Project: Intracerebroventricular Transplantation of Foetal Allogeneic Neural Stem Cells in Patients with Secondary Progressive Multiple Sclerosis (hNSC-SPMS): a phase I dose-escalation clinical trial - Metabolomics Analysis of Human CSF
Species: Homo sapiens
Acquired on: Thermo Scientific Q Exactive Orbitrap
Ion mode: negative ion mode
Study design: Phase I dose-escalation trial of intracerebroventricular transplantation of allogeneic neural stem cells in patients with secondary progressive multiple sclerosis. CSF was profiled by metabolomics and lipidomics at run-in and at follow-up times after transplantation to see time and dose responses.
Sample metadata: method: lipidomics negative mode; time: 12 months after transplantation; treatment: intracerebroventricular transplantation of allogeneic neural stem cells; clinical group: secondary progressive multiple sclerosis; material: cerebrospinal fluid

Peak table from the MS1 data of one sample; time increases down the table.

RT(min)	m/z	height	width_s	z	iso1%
2.22	136.972	1.9e4	4	-	-
2.23	239.445	1.1e5	5	-	-
2.23	321.062	1.0e5	3	-	-
2.23	261.042	6.4e4	4	-	-
2.23	242.038	6.4e4	5	-	-
2.23	283.995	5.8e4	4	-	-
2.23	210.070	5.7e4	7	-	-
2.23	212.129	5.5e4	26	-	-
2.23	167.082	5.4e4	44	-	-
2.23	526.090	4.7e4	7	-	-
2.23	227.165	3.5e4	47	-	-
2.23	220.109	3.2e4	3	-	-
2.23	224.671	3.2e4	6	-	-
2.23	141.066	2.8e4	6	-	-
2.24	238.672	1.0e5	8	-	-
2.24	433.030	7.1e4	5	-	-
2.24	323.047	7.0e4	6	-	-
2.24	202.987	6.7e4	8	-	-
2.24	223.676	5.9e4	7	-	-
2.24	508.122	5.1e4	5	-	-
2.24	221.129	4.7e4	122	-	-
2.24	199.133	3.9e4	50	-	-
2.24	195.015	2.3e4	6	-	-
2.24	524.135	2.1e4	5	-	-
2.24	137.026	1.5e4	6	-	-
2.25	595.101	8.6e4	5	1	47
2.25	211.046	5.2e4	12	-	-
2.25	135.047	3.2e4	5	-	-
2.25	524.112	3.2e4	5	-	-
2.25	284.170	2.5e4	21	-	-
2.25	157.061	2.2e4	14	-	-
2.26	192.980	3.1e4	2	-	-
2.26	297.244	9.5e4	11	-	-
2.26	203.029	5.0e4	10	-	-
2.26	235.979	3.2e4	13	-	-
2.27	213.185	1.0e5	74	-	-
2.27	436.206	5.5e4	6	-	-
2.27	279.233	4.1e4	6	-	-
2.27	220.995	3.1e4	50	-	-
2.28	132.976	1.6e4	4	-	-
2.29	239.140	3.4e4	8	-	-
2.29	204.026	3.1e4	3	-	-
2.29	595.123	2.8e4	2	-	-
2.30	493.070	7.2e4	3	-	-
2.30	195.014	4.8e4	6	-	-
2.30	280.982	4.8e4	3	-	-
2.30	501.070	4.7e4	8	-	-
2.30	281.980	3.6e4	4	-	-
2.30	161.071	3.5e4	11	-	-
2.30	303.003	3.5e4	11	-	-
2.30	179.056	3.1e4	8	-	-
2.30	206.163	2.9e4	3	-	-
2.30	152.985	2.2e4	4	-	-
2.30	173.071	2.1e4	5	-	-
2.31	247.031	1.1e5	5	-	-
2.31	193.035	1.1e5	3	-	-
2.31	423.074	1.0e5	5	1	46
2.31	179.019	7.5e4	5	-	-
2.31	169.034	6.8e4	6	-	-
2.31	153.002	5.9e4	4	-	-
2.31	133.985	5.7e4	5	-	-
2.31	242.176	4.7e4	74	-	-
2.31	433.102	4.5e4	4	-	-
2.31	185.118	3.5e4	8	-	-
2.31	125.071	1.9e4	5	-	-
2.31	139.137	1.6e4	3	-	-
2.31	152.967	1.0e5	9	-	-
2.31	207.087	6.5e4	6	-	-
2.31	147.029	6.3e4	6	-	-
2.31	580.070	5.4e4	9	-	-
2.31	434.012	4.5e4	14	-	-
2.31	135.047	4.1e4	5	-	-
2.31	225.124	3.8e4	6	-	-
2.31	151.987	3.5e4	6	-	-
2.32	479.108	6.4e4	7	-	-
2.32	565.018	6.0e4	3	-	-
2.32	464.096	4.8e4	6	-	-
2.32	519.104	4.3e4	4	-	-
2.32	284.992	4.2e4	9	-	-
2.32	237.044	4.2e4	7	-	-
2.32	170.081	3.8e4	9	-	-
2.32	162.066	2.6e4	5	-	-
2.32	178.086	2.6e4	5	-	-
2.32	226.012	2.5e4	5	-	-
2.34	359.048	1.0e5	7	-	-
2.34	490.998	9.2e4	3	-	-
2.34	493.124	8.7e4	4	-	-
2.34	507.139	8.0e4	6	-	-
2.34	287.045	7.5e4	5	-	-
2.34	488.108	6.5e4	3	-	-
2.34	154.946	5.5e4	4	-	-
2.34	506.052	5.1e4	14	-	-
2.34	655.068	5.0e4	9	-	-
2.34	219.114	4.1e4	6	-	-
2.34	507.014	3.8e4	8	-	-
2.34	505.018	3.6e4	5	-	-
2.34	155.081	3.4e4	6	-	-
2.34	234.125	3.4e4	9	-	-
2.34	167.090	2.9e4	8	-	-
2.34	235.145	2.6e4	4	-	-
2.34	216.123	2.4e4	6	-	-
2.34	147.055	2.2e4	5	-	-
2.34	225.160	2.2e4	5	-	-
2.34	157.061	1.9e4	4	-	-
2.35	437.025	1.1e5	4	-	-
2.35	244.997	9.7e4	8	-	-
2.35	274.972	8.1e4	3	-	-
2.35	148.076	7.9e4	19	-	-
2.35	388.282	7.8e4	3	-	-
2.35	305.964	7.4e4	4	-	-
2.35	306.961	7.1e4	4	-	-
2.35	506.016	6.5e4	4	-	-
2.35	517.031	5.8e4	3	-	-
2.35	473.109	5.6e4	11	-	-
2.35	432.305	5.3e4	9	-	-
2.35	345.032	5.2e4	7	-	-
2.35	491.090	4.5e4	6	-	-
2.35	583.029	4.1e4	10	-	-
2.35	327.094	3.7e4	7	-	-
2.35	431.087	3.5e4	5	-	-
2.35	191.983	3.5e4	59	-	-
2.35	188.128	3.3e4	6	-	-
2.35	215.004	2.9e4	5	-	-
2.35	196.994	2.8e4	9	-	-
2.36	576.070	8.4e4	9	-	-
2.36	418.958	8.1e4	9	-	-
2.36	821.117	5.0e4	3	-	-
2.36	595.122	3.8e4	3	-	-
2.36	302.023	3.4e4	8	-	-
2.36	430.048	3.1e4	4	-	-
2.36	201.061	3.0e4	8	-	-
2.36	227.986	2.6e4	4	-	-
2.37	204.114	3.3e4	8	-	-
2.38	202.029	5.3e4	11	-	-
2.38	397.245	4.1e4	3	-	-
2.38	208.108	2.8e4	4	-	-
2.38	228.124	2.4e4	3	-	-
2.38	220.995	1.8e4	3	-	-
2.39	371.120	4.2e4	3	-	-
2.39	255.135	3.0e4	10	-	-
2.39	175.087	2.8e4	20	-	-
2.39	210.113	2.2e4	7	-	-
2.40	140.071	1.1e5	14	-	-
2.41	149.071	8.0e4	63	-	-
2.42	599.130	6.7e4	4	-	-
2.42	525.040	6.7e4	9	-	-
2.42	157.097	6.7e4	24	-	-
2.42	578.068	4.8e4	7	-	-
2.43	554.346	7.0e4	5	-	-
2.43	179.904	6.7e4	5	-	-
2.43	171.102	5.2e4	10	-	-
2.43	573.090	4.7e4	7	-	-
2.43	430.017	4.1e4	6	-	-
2.44	243.060	1.1e5	13	-	-
2.44	135.047	9.5e4	2	-	-
2.44	598.130	8.8e4	6	-	-
2.44	222.317	7.2e4	4	-	-
2.44	130.040	3.0e4	6	-	-
2.44	132.055	1.8e4	5	-	-
2.45	638.034	8.0e4	9	-	-
2.45	301.041	7.5e4	7	-	-
2.45	305.198	7.1e4	12	-	-
2.45	151.050	3.6e4	5	-	-
2.46	185.154	6.9e4	106	-	-
2.46	180.102	6.4e4	6	-	-
2.46	222.124	5.8e4	15	-	-
2.46	143.070	2.1e4	4	-	-
2.47	261.042	1.0e5	12	-	-
2.47	391.019	8.5e4	4	-	-
2.47	168.102	4.1e4	19	-	-
2.48	463.095	8.5e4	6	-	-
2.48	259.119	7.7e4	7	-	-
2.48	228.160	7.2e4	12	-	-
2.48	286.166	4.9e4	12	-	-
2.48	132.044	2.4e4	3	-	-
2.48	154.086	9.0e4	87	-	-
2.48	269.151	6.3e4	12	-	-
2.48	390.312	5.2e4	2	-	-
2.48	203.029	4.3e4	7	-	-
2.49	207.087	4.4e4	2	-	-
2.49	645.065	4.2e4	3	-	-
2.50	238.956	5.8e4	6	-	-
2.50	327.094	5.0e4	5	-	-
2.50	239.160	4.2e4	2	-	-
2.51	613.075	1.1e5	23	-	-
2.51	493.069	9.0e4	5	-	-
2.51	313.042	1.1e5	4	-	-
2.51	439.069	9.5e4	2	-	-
2.51	171.113	4.3e4	12	-	-
2.53	164.818	6.2e4	9	-	-
2.53	148.818	5.5e4	7	-	-
2.54	243.036	1.0e5	10	-	-
2.54	224.670	1.0e5	5	-	-
2.54	149.198	1.0e5	10	-	-
2.54	355.001	9.0e4	7	-	-
2.54	151.008	8.9e4	5	-	-
2.54	165.261	8.9e4	10	-	-
2.54	192.980	6.0e4	10	-	-
2.57	170.118	1.1e5	21	-	-
2.57	371.048	8.9e4	10	-	-
